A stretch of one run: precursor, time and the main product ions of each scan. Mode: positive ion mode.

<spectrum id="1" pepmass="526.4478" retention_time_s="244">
<mass>88.1127 133.1021 327.1917 406.2370 413.2696 438.9788 526.4409</mass>
<relInt>0.59 0.03 0.02 0.02 0.01 0.01 1.00</relInt>
</spectrum>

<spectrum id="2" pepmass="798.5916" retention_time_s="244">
<mass>113.1337 149.0226 167.0318 184.0744 261.1517 279.1578 279.1756 391.2840 408.3142 780.5490 780.5778 798.5919</mass>
<relInt>0.03 0.17 0.06 0.02 0.04 0.06 0.01 1.00 0.03 0.01 0.06 0.08</relInt>
</spectrum>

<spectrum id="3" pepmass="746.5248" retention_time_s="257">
<mass>163.1103 164.1138 203.1423 204.1442 219.1735 220.1769 673.4001 729.4662</mass>
<relInt>0.05 0.02 0.02 0.02 1.00 0.51 0.03 0.22</relInt>
</spectrum>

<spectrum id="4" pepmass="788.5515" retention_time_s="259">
<mass>59.0610 184.0721 201.1151 313.2369 337.2596 397.2811 398.2881 398.3111 401.2170 513.3437 529.2618 529.2845 531.3387 603.5270 603.5532 641.3649 641.3924 668.3219 770.5051 770.5331 771.5151 771.5547 788.5436</mass>
<relInt>0.01 0.02 0.03 0.14 0.01 0.02 0.01 0.01 0.07 0.12 0.01 0.01 0.01 0.01 0.01 0.01 0.01 0.01 0.01 0.01 0.04 0.02 1.00</relInt>
</spectrum>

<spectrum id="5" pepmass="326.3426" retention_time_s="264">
<mass>57.0699 59.0507 88.0772 88.1130 102.0902 102.1346 117.0907 127.0852 155.0914 165.0026 171.1194 175.1321 181.0121 183.0719 196.1322 199.0267 199.1442 199.9716 223.1012 224.1259 225.0621 225.0894 233.1774 239.1534 266.0837 266.1655 267.1286 273.2490 282.1393 284.1806 284.2925 291.2357 308.2191 309.2266 309.2476 326.3421</mass>
<relInt>0.01 0.03 0.01 0.08 0.01 0.01 0.03 0.03 0.01 0.01 0.01 0.02 0.04 0.02 0.01 0.02 0.03 0.02 0.01 0.01 0.01 0.02 0.02 0.01 0.02 0.01 0.02 0.01 0.01 0.02 0.05 0.02 0.02 0.14 0.03 1.00</relInt>
</spectrum>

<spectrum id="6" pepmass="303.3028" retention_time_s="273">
<mass>69.0695 107.0834 121.0989 121.1066 135.1108 138.9679 139.0120 149.1337 163.1495 286.1427</mass>
<relInt>0.18 1.00 0.24 0.12 0.12 0.25 0.38 0.52 0.27 0.18</relInt>
</spectrum>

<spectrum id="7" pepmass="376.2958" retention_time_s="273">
<mass>95.0891 255.9568 256.9649 267.2690 341.3174 376.2951</mass>
<relInt>0.03 0.03 0.06 0.04 0.10 1.00</relInt>
</spectrum>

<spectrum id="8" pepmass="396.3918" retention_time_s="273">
<mass>59.0635 101.0583 170.1512 338.3444 350.3461 396.3955</mass>
<relInt>0.96 0.05 0.04 0.40 0.06 1.00</relInt>
</spectrum>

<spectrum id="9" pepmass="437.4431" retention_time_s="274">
<mass>55.0573 83.0862 88.1128 98.9767 100.1131 149.0216 150.0237 167.0266 280.1678 350.3381 350.3725 374.2774 375.2727 375.2905 375.2993 376.2917 377.2908 377.3193 377.3542 392.2880 396.2931 420.3382 435.9391 437.4485</mass>
<relInt>0.05 0.08 0.04 0.03 1.00 0.12 0.05 0.02 0.03 0.02 0.02 0.02 0.04 0.02 0.02 0.07 0.42 0.03 0.01 0.16 0.01 0.06 0.02 0.76</relInt>
</spectrum>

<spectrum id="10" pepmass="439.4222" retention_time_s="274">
<mass>55.0552 60.0468 100.1130 101.1183 102.0921 102.1284 107.0352 133.0857 137.1313 149.0217 175.1444 214.9485 222.1195 233.1494 239.1693 338.3398 374.2689 376.2864 421.3029 422.3276 439.4250</mass>
<relInt>0.01 0.05 0.13 0.07 0.90 0.66 0.04 0.01 0.01 0.02 0.04 0.03 0.06 0.06 0.04 0.54 0.15 0.70 0.02 0.08 1.00</relInt>
</spectrum>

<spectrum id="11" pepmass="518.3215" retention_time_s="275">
<mass>180.9799 360.3254 458.2903</mass>
<relInt>0.13 1.00 0.17</relInt>
</spectrum>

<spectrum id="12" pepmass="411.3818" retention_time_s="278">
<mass>67.0574 81.0682 85.1011 88.1132 109.1020 127.1128 267.2813 351.2472 393.3755 393.3971 411.3791</mass>
<relInt>0.16 0.03 0.03 0.19 0.68 0.27 0.11 0.13 0.05 0.07 1.00</relInt>
</spectrum>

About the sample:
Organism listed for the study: Homo sapiens
Dataset: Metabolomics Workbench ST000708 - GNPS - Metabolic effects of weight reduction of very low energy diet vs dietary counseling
